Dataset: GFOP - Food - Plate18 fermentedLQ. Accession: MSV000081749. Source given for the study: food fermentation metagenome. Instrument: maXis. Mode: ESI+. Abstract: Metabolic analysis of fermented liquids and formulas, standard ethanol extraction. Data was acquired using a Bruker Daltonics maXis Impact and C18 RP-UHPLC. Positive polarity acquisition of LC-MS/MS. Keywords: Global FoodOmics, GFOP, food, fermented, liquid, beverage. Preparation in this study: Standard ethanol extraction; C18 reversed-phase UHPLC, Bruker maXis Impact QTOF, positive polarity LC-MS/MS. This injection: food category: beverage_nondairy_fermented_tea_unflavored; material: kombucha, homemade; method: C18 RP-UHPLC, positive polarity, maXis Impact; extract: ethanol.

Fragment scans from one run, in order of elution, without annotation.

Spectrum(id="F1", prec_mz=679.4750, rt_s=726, peak_list=[(117.091,70),(409.268,93),(438.289,95),(467.811,66),(496.331,100),(505.331,75),(525.348,93),(554.371,77),(583.395,96),(641.937,67)])

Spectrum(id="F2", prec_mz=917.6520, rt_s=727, peak_list=[(438.287,79),(467.309,89),(496.331,100),(525.350,93),(554.371,96),(583.392,94),(583.897,59),(612.413,70),(641.433,59),(670.454,62)])

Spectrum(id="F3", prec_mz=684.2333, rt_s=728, peak_list=[(117.090,9),(467.311,11),(496.334,10),(525.348,10),(680.466,15),(680.713,100),(680.964,94),(681.217,77),(681.465,28),(681.718,13)])

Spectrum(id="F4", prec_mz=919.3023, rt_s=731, peak_list=[(438.287,3),(467.310,4),(496.331,4),(525.350,5),(554.371,5),(583.393,4),(583.894,3),(612.415,4),(641.435,3),(919.302,100)])

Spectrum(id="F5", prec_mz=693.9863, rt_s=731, peak_list=[(409.264,64),(438.287,81),(467.309,91),(496.329,79),(525.350,100),(554.374,90),(583.394,84),(612.411,84),(612.916,66),(641.434,65)])

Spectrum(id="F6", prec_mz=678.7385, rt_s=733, peak_list=[(117.097,81),(157.103,85),(351.223,87),(380.249,75),(409.268,86),(467.311,79),(467.811,82),(525.857,89),(554.372,87),(583.391,100)])

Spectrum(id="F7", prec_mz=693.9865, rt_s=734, peak_list=[(409.266,78),(438.289,67),(467.308,96),(496.330,96),(525.351,100),(525.849,62),(554.372,82),(583.391,79),(612.412,69),(641.435,69)])

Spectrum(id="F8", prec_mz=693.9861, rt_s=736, peak_list=[(409.268,91),(438.290,100),(467.311,83),(496.329,83),(525.352,81),(525.853,62),(554.370,85),(583.393,74),(583.893,60),(612.413,84)])

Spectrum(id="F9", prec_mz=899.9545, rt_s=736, peak_list=[(117.091,4),(157.103,3),(175.134,4),(233.176,3),(467.305,3),(496.328,3),(525.350,3),(554.378,3),(641.432,3),(899.956,100)])

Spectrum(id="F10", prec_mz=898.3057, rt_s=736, peak_list=[(117.091,76),(175.135,68),(438.286,71),(467.308,100),(496.331,76),(525.346,63),(554.372,74),(583.389,64),(641.429,58),(670.455,51)])

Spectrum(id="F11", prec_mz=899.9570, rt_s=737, peak_list=[(117.091,5),(438.287,4),(467.311,4),(496.334,4),(525.353,4),(554.378,4),(612.411,3),(641.433,3),(853.591,3),(899.956,100)])

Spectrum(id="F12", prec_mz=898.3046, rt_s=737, peak_list=[(117.091,68),(175.132,62),(273.183,58),(467.311,93),(496.330,94),(525.349,76),(554.372,67),(554.875,61),(583.395,63),(612.413,100)])
